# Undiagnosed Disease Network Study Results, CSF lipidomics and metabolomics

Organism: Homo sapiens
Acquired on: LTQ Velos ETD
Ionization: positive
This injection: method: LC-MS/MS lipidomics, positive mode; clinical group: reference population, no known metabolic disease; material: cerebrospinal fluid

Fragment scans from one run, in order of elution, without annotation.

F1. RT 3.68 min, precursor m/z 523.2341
321.3245/6 379.3029/4 393.3393/4 409.2520/7 419.0799/5 420.9693/6 423.1151/5 435.2061/10 449.2363/4 461.2016/5 463.1062/37 464.2296/10 465.1568/100 479.1676/8 485.2729/4 487.1234/5 491.2321/4 492.6851/6 504.6161/13 505.2702/57 506.2257/15 514.3771/4

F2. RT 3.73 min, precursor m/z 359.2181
116.1338/6 123.1661/7 165.2098/5 185.1475/6 230.1834/6 253.2246/5 257.1849/8 271.2360/18 297.1781/9 299.0035/20 300.9958/10 303.3012/7 313.2608/12 314.0990/6 315.1347/12 316.3228/6 317.2167/6 323.2718/14 327.2246/18 341.1854/84 342.2180/19 359.2193/100

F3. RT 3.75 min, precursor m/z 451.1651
331.1318/5 387.2131/51 395.0991/100 433.1844/45

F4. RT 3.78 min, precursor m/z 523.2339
206.9945/3 211.2135/3 277.1396/2 295.1703/2 307.2838/2 379.2573/4 421.2478/2 435.0908/3 449.2581/2 461.2191/3 463.2372/9 465.1819/100 467.0434/2 477.3016/3 479.3658/4 487.1004/3 491.2597/5 502.1302/2 505.2757/20 506.2563/7 514.9284/3 523.2384/41

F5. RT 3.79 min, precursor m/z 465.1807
331.1649/4 377.0808/3 387.2012/66 408.2282/3 409.1370/37 433.1595/100 433.8747/3

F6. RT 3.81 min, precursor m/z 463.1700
275.0085/13 351.0397/17 407.1026/100 463.1655/36

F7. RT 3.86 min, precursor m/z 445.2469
181.1811/7 197.1781/5 253.2551/11 255.2064/6 271.2193/55 283.2525/6 285.0750/8 299.2845/5 313.1889/13 315.0482/7 325.2661/10 357.2277/10 362.9175/6 373.0664/7 385.1514/25 387.1607/12 399.3969/17 401.1036/8 409.2854/12 427.2927/100 428.2682/51 429.1924/54

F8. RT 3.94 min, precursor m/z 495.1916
313.1552/2 369.2214/13 439.1761/100

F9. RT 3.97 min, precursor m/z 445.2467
175.1798/7 283.1236/5 313.1990/8 341.0826/7 362.2386/5 367.2390/8 369.2627/7 371.2592/7 380.6798/6 382.3161/7 385.0964/25 387.2047/19 389.2150/9 401.2598/5 410.4043/5 417.3170/6 427.1381/77 428.2702/100 429.1736/28 436.4622/5 439.6780/7 445.2513/57

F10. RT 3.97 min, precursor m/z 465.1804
331.1394/4 377.0988/2 387.2017/66 408.2265/2 409.1476/44 433.1319/100 433.7832/2

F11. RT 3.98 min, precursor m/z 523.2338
235.1255/3 335.2645/3 349.1438/2 351.2372/4 405.1934/2 409.2426/10 425.2566/3 447.1272/3 449.4823/3 462.0730/3 463.2045/19 464.0764/4 465.1835/100 465.9084/3 467.3845/3 477.3333/5 479.0934/2 481.2502/2 487.3779/4 505.1600/22 506.2855/22 514.7585/4

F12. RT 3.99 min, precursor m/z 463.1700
275.0085/13 351.0399/18 407.1027/100 463.1665/44

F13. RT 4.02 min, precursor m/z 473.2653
255.2434/5 267.1841/6 269.0588/5 283.1103/5 339.0945/4 341.2139/6 352.7861/4 385.3486/6 399.2875/6 409.1667/19 412.6569/5 413.2993/11 415.2451/13 417.2647/10 425.3710/26 427.3743/6 428.7215/6 437.2976/8 455.2529/32 456.3171/12 462.0298/4 467.4558/100

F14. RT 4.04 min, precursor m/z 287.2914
104.0890/9 128.0809/13 147.0997/100 159.1696/3 269.2565/5

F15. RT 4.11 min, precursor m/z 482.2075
423.2693/2 425.1745/3 426.1915/3 463.2779/3 464.2787/9 465.1911/100 465.9470/2

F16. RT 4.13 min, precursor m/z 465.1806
331.1394/4 377.0997/2 387.2043/63 408.3100/3 409.1326/38 433.1479/100 433.8333/3

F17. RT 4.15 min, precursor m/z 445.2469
240.9693/12 253.1825/17 255.2873/25 257.2580/12 284.2379/12 285.1444/15 289.2797/12 294.9052/19 297.3343/14 299.2073/11 311.3865/22 313.2050/27 327.0363/12 347.1934/25 383.1227/11 385.1496/33 387.0732/24 409.2965/35 426.4418/21 427.3045/70 428.3397/100 429.2133/88

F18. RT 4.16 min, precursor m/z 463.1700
275.0085/11 351.0398/18 407.1026/100 463.1655/32

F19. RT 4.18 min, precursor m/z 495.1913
369.1868/12 439.1067/100

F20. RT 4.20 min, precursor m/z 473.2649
267.1180/7 269.0727/8 343.2285/10 365.3686/9 372.3404/11 385.1884/8 388.8076/10 397.4269/7 398.4364/6 399.2285/6 409.1785/20 410.2925/8 413.0911/19 415.2667/14 417.2539/8 425.4016/42 437.0230/7 438.2449/9 454.4737/9 455.1755/42 456.1862/17 467.4435/100

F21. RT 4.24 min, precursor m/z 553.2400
194.2348/6 211.1480/4 304.1643/6 307.0482/5 326.7591/4 363.9254/4 439.1298/20 495.1912/100 503.3249/5 553.2368/18

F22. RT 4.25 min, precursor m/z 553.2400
423.2610/2 465.2354/6 466.2139/5 479.2793/3 493.3277/7 495.1675/100 534.3556/4 535.2971/8

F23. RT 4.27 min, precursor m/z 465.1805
331.1631/4 377.1275/2 387.1943/63 409.0901/59 433.1480/100 433.7673/3

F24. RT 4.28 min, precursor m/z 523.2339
251.2625/2 435.4942/2 463.2979/12 465.1665/100 481.0883/2 505.2640/6

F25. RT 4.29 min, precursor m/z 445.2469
123.0960/25 181.1832/12 225.0479/11 247.1972/11 250.2537/10 271.2286/56 291.2818/21 298.3050/25 339.3731/20 343.1053/31 347.2919/21 357.3934/10 385.2312/29 386.4771/14 389.1776/16 396.3313/12 410.2046/14 417.4917/13 418.1733/13 427.3736/100 428.3417/16 429.2030/72

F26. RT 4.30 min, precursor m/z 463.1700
275.0086/9 351.0399/18 407.1028/100 463.1657/27

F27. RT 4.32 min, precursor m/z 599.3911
159.0505/6 166.1773/5 184.1777/16 202.1088/3 216.1100/83 242.2108/3 298.1978/100 302.1941/37 385.2572/69 385.9621/3 416.2336/51 424.3117/5 467.3171/88 468.0417/4 499.2664/9 538.2670/7 581.3647/3

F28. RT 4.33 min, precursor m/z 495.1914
369.2300/13 439.1563/100

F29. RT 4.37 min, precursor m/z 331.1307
83.1090/11 101.1349/4 175.0319/67 181.0426/7 227.0623/9 231.0892/41 275.0570/100 313.3004/4

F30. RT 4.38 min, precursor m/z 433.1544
147.0021/3 321.0816/22 347.0885/5 377.0749/100 377.7417/4 387.2116/2 388.1880/3 396.3248/4 414.3138/4

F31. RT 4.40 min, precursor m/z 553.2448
425.1948/2 465.1721/15 466.1986/11 493.1906/5 495.1750/100

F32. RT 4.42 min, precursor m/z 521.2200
195.1406/8 237.2629/12 303.1569/14 306.9960/8 349.1662/12 371.1152/12 391.8276/18 401.3176/13 409.2577/10 413.7858/17 433.2388/11 459.2605/14 461.2463/57 463.4130/24 465.2147/14 469.4084/15 475.3647/11 485.3075/38 487.3335/12 489.2651/10 503.2940/100 504.3313/38

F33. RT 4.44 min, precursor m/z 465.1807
331.1672/4 377.0831/2 387.2117/63 408.2541/2 409.1349/23 433.1632/100

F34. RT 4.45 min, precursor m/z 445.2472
211.1131/21 220.8475/12 230.1674/14 237.2823/12 243.1855/17 267.2828/15 284.0702/21 317.1397/11 367.4527/11 369.2732/30 371.1818/26 381.2702/27 383.1297/19 384.9127/24 387.3237/22 404.0095/12 409.7618/20 417.9474/15 427.4018/100 428.2969/62 429.1411/64 436.7976/22

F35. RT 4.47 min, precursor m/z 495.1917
369.2134/14 439.1164/100 439.8904/3 495.1879/27

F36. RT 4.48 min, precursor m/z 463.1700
275.0085/12 351.0398/22 407.1028/100 463.1656/29

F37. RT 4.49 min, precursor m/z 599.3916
159.0344/3 166.1362/5 184.1462/51 202.1056/3 216.0735/41 242.0659/2 298.1836/100 302.1500/15 385.2317/38 416.2534/12 459.3198/3 467.3569/26 468.3477/3 499.2890/43 500.3503/3 538.3544/2 599.3952/57

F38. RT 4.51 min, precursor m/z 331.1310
83.0526/11 101.1202/4 174.9934/75 180.9897/8 227.0177/8 231.0406/43 275.0321/100 313.1686/4

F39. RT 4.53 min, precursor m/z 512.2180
427.0809/3 452.1832/3 466.2395/3 467.1257/16 469.1394/2 494.2827/13 495.1794/100

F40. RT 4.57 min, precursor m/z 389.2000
175.0157/6 176.0192/5 177.0201/4 231.0778/2 232.0815/3 233.0840/3 276.0699/3 277.0751/4 331.1304/3 332.1348/30 333.1367/100 389.2002/14

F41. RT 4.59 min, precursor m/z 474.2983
169.1745/3 269.2279/3 311.3034/2 323.1925/3 324.7330/4 341.2865/3 371.0961/5 375.6580/2 387.1662/100 389.1919/3 399.3624/3 413.4694/3 414.8511/7 416.0437/4 417.1679/4 418.3727/3 433.1465/3 439.3076/14 455.3308/7 456.5449/20 457.3583/43 465.5448/3

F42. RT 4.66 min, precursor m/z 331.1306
83.0394/11 101.0225/6 175.0249/72 181.0616/7 226.9941/10 231.0586/45 275.0752/100 301.0378/2 313.2538/4

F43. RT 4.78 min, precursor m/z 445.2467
197.0823/9 221.0107/9 237.1332/10 253.2104/17 255.1071/12 313.2823/29 315.2469/26 333.1631/40 341.1400/16 347.0876/9 357.3345/13 369.3258/11 371.2662/10 385.1456/47 387.1928/26 389.3322/29 409.3506/28 410.3003/14 417.2507/9 427.2102/100 428.2389/57 429.1691/71

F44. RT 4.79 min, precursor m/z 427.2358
123.0052/12 185.2343/44 209.0531/15 255.1678/17 269.1918/49 281.1362/11 287.2821/18 295.1492/15 297.1816/27 309.2597/14 313.2177/14 315.2711/75 339.1798/21 353.2090/15 367.1969/35 369.1699/28 381.3296/21 391.1992/15 395.2620/20 409.2343/100 410.2628/52 418.7888/13

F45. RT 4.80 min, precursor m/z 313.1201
83.0704/57 175.0210/27 225.1251/2 227.0099/7 231.0332/3 239.1445/3 257.0245/100 283.2061/3 295.2112/8

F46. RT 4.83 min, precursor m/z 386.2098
102.1341/6 125.0905/2 195.0666/2 227.1961/2 235.2057/4 255.9747/2 257.2592/2 323.2030/7 326.1905/4 328.1530/6 336.6518/2 340.2200/2 341.1811/3 351.3110/3 355.7802/2 368.2428/17 369.1614/100

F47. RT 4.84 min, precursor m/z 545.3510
357.1312/15 385.1245/26 415.3597/16 423.3470/27 427.3300/17 457.0108/18 468.3001/18 469.3519/21 471.1687/15 473.1717/16 485.1168/89 486.1475/24 487.1658/48 488.0425/21 489.0941/59 501.1376/24 503.1935/38 509.2238/16 510.3383/21 513.2244/15 527.2372/100 528.2335/98

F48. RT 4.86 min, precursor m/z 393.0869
337.0296/100 375.2247/4

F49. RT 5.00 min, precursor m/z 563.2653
281.2190/2 357.2494/3 375.1855/2 377.2528/2 392.9833/2 443.2867/5 475.3574/7 488.5817/3 489.3240/3 503.1935/9 505.0654/16 506.3070/7 507.1800/100 519.2421/5 521.2119/4 526.8993/6 530.3511/3 531.1823/2 544.4127/7 545.3227/23 546.2401/9 554.6650/2

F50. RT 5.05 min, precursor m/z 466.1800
104.1071/50 184.0738/100 258.1109/3 283.2276/4 393.0874/12 448.2836/14

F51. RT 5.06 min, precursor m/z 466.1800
104.1268/13 184.0704/26 448.3737/100 449.1733/77

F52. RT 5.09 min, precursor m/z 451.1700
117.0102/4 135.0210/3 165.0316/14 175.0158/6 181.0266/3 231.0788/8 260.9933/7 261.9962/4 262.9971/3 275.0686/4 313.1210/5 321.0298/7 331.1314/100 338.0281/3 339.0405/12 369.1838/8 377.0927/42 387.1945/54 394.0904/5 395.1025/86 433.1550/52 451.1640/41

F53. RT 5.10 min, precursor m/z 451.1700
331.1423/5 377.1299/2 387.1670/54 393.1819/5 394.2221/23 395.0894/100 395.7005/3 433.1595/47

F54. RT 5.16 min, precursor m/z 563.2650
443.3441/4 459.4902/6 465.3363/5 475.3087/4 487.4115/6 488.2727/5 489.4112/5 501.3051/5 503.2241/19 504.3080/10 505.3163/14 507.2390/46 518.2140/4 519.2795/6 520.9835/4 527.5284/4 531.5110/4 544.6766/6 545.3695/35 546.3484/7 554.1167/6 563.2624/100

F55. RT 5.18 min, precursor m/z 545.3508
228.8284/2 244.8925/2 276.9591/2 299.9265/4 341.1334/3 371.2667/2 387.7467/3 413.1696/5 478.3999/20 485.1376/4 489.2100/6 527.6437/28 528.4224/4 530.3062/2 532.2496/3 536.4178/100

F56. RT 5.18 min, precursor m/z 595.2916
213.0543/3 409.1101/4 425.1145/28 481.1764/100 539.2303/8

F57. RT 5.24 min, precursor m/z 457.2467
156.1758/100 157.1494/23 177.0131/7 195.0014/9 212.9811/61 255.1704/13 325.1884/35 327.2393/20 339.1283/10 365.2939/7 369.2062/12 397.1262/44 399.3772/15 400.9936/42 411.3208/9 413.1182/34 415.2091/10 421.1602/13 427.3156/8 438.3645/11 439.2219/84 440.3068/21

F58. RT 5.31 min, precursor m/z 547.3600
237.1072/5 247.1741/9 341.2048/5 357.2210/5 371.2742/4 387.0760/5 417.3051/6 421.2797/10 457.4273/5 458.4615/5 459.4015/5 471.3774/6 485.3879/5 487.2667/49 488.3030/12 489.2792/11 491.2436/15 503.3376/6 529.3223/100 530.3870/72 538.3286/8 540.9784/8

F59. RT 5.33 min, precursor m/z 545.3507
180.9855/15 209.1256/21 266.0197/12 303.6772/15 321.2252/29 341.0520/12 344.1685/14 345.1711/30 355.2439/14 396.2900/23 419.1493/23 447.0263/43 457.4540/28 471.2607/15 485.1913/14 487.0954/13 488.5928/21 489.2874/58 517.1761/16 527.3643/100 536.3134/70 536.9544/27

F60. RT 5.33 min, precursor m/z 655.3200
181.0266/2 283.1102/4 313.1209/10 369.1838/26 487.1291/4 543.1924/59 599.2553/100 655.3180/55

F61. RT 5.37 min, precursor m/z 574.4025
184.0775/3 300.0769/4 322.1994/4 343.8330/3 388.2253/4 487.7042/3 497.2544/6 506.4672/3 514.1141/6 515.0951/5 516.3336/6 521.5469/3 527.1202/14 528.1190/3 538.4446/5 539.2869/13 555.4937/8 556.3652/23 557.2523/37 565.2607/100 565.9007/30 566.5389/3

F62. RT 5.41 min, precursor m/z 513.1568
177.0315/4 189.0315/4 213.0085/100 245.0945/5 401.0327/13 457.0956/66 513.1581/9

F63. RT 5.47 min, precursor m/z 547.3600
389.2114/5 415.2752/4 449.3931/4 457.1696/5 458.7146/5 459.3888/5 473.4012/5 475.1142/4 484.0601/7 487.2556/65 488.3606/12 489.2484/14 503.2338/9 511.4226/5 512.4138/9 515.3478/9 517.2175/5 519.3682/4 529.3505/100 530.4166/95 538.5454/13 541.0911/7
